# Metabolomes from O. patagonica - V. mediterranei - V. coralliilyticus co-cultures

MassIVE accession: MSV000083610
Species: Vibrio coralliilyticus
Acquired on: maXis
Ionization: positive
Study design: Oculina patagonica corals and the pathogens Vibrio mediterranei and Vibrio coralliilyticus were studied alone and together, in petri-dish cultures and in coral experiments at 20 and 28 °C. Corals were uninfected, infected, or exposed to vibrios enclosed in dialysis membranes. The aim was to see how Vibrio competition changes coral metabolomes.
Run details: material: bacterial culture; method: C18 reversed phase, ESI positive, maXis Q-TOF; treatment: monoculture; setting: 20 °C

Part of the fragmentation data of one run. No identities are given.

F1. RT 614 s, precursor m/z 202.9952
106.0742|1368
114.9608|1313
115.9725|1989
123.0573|1624
133.9740|10000
134.0731|1588
134.8493|475
134.9610|1570
135.9709|4617
141.9944|1022
143.9410|1204
143.9659|1095
150.9827|1095
151.9875|2208
161.1012|1442
186.0526|1460
201.1401|1715

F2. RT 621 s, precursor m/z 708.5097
184.8819|1603
221.0977|1270
373.9212|1428
439.2061|1635
440.2050|1650
443.1379|1635
473.0613|1254
495.2248|1904
495.2604|7002
496.2747|4507
551.3351|10000
552.3322|6714
607.3961|4316
608.3967|4983
609.4010|2238
640.3979|1270
644.7414|1317
661.2570|1428
663.4509|1508
664.4617|2793
667.0955|1476
704.0060|1396

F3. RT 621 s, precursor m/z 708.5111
184.9781|1816
245.0198|1403
295.2202|1079
352.0104|1061
379.0656|1223
439.2112|1511
455.1516|1205
495.2677|9746
496.2596|5376
497.2607|1133
499.5835|1151
551.3276|8325
552.3221|1907
594.1472|1115
607.3954|10000
608.3891|4963
610.4088|1223
645.9463|2032
663.4456|5610
664.4462|4587
668.9721|1097
686.0992|1493

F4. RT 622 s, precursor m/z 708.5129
107.9650|1080
173.0750|1295
215.0352|1046
332.9793|1477
349.7985|1250
357.0476|1114
439.2055|1772
463.4117|1023
495.2646|10000
496.2702|2386
539.1889|1011
551.3253|7729
552.3239|3569
553.3409|1614
607.3964|5444
608.3855|2615
609.3986|1057
663.4229|1193
663.4681|2522
664.4525|2864
665.4680|1398
669.0163|1046

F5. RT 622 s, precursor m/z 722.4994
146.0172|745
156.9832|619
184.8912|544
292.9767|619
299.1916|678
300.8546|586
304.8834|569
310.2074|828
318.9291|619
352.9682|678
383.1150|627
397.0608|828
439.2047|879
495.2655|645
519.2059|586
551.3462|1063
607.4008|1255
608.4190|837
655.2469|569
663.4531|1096
683.1687|577
685.4308|10000

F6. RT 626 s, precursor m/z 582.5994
148.9329|877
223.0047|877
233.0694|926
254.2521|1157
281.2590|1072
281.2880|1534
281.3055|1852
282.2172|1182
282.2803|10000
283.2773|2144
284.2815|816
299.3113|6055
329.9610|914
346.9922|926
376.2085|974
436.9856|950
442.9232|926
537.5544|840
538.4818|1072
538.5521|1742
539.9514|792
561.0338|1108

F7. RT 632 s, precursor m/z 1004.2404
216.9347|1166
224.9324|1573
273.0198|1296
282.0461|1037
306.8900|1852
329.9725|1074
357.0736|1315
359.0250|1278
408.1883|1222
429.0814|1333
486.9876|2019
516.0391|1111
622.8782|1111
674.9856|1296
699.1842|1315
699.9388|1130
727.2988|1111
776.9334|1093
838.1302|1241
896.1879|1260
924.9917|1111
1004.2297|10000

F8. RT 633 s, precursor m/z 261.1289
115.9711|10000
174.9904|8353
192.8642|7250
202.1244|7802
221.8710|6151

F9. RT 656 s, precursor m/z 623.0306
127.1195|2975
216.9110|3491
270.0364|3608
311.9534|2817
331.9532|3690
333.1354|3054
333.9511|2934
352.9319|3887
354.9445|3887
359.2302|2738
391.9671|4364
404.9680|2855
415.9769|5552
457.3461|3450
458.9878|3292
477.9653|2658
478.0602|2896
539.9926|9482
558.0054|10000
585.3943|2697
619.3567|5000
621.4069|3690

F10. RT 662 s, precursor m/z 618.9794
106.9627|4783
189.0258|4870
210.9140|5046
226.9630|7701
262.9836|10000
278.0366|6110
283.0043|7613
314.0979|4870
319.0101|8145
348.0326|5578
349.0388|5402
360.1743|7350
381.8930|5134
412.9920|5310
414.9741|6462
482.0141|5134
483.0187|6286
483.1963|5842
492.9856|5842
540.0299|7525
557.9661|4958
615.5934|5046

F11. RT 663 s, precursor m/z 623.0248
154.9905|2965
312.9333|3310
329.1522|2414
336.9801|3551
351.9619|6069
355.1749|2759
359.9612|3380
393.9693|2484
416.9097|3173
454.0124|3035
477.9829|5102
520.0117|2861
539.9707|3655
540.0128|8482
541.0083|2345
558.0261|5310
574.3669|3518
580.0126|2551
602.2827|3276
620.3758|2345
621.4185|2965
623.0283|10000

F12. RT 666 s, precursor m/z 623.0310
118.9540|3068
168.0039|2908
168.0233|3226
175.0415|3787
191.0230|3906
267.9404|3506
268.9949|3626
269.9855|2709
286.9708|3468
292.9926|2829
332.9337|2829
348.9471|2709
352.9406|2989
353.9583|4979
393.9701|7847
417.1616|3306
418.1427|4103
421.0709|3107
478.0025|6213
540.0286|10000
558.0352|3387
620.4247|3506
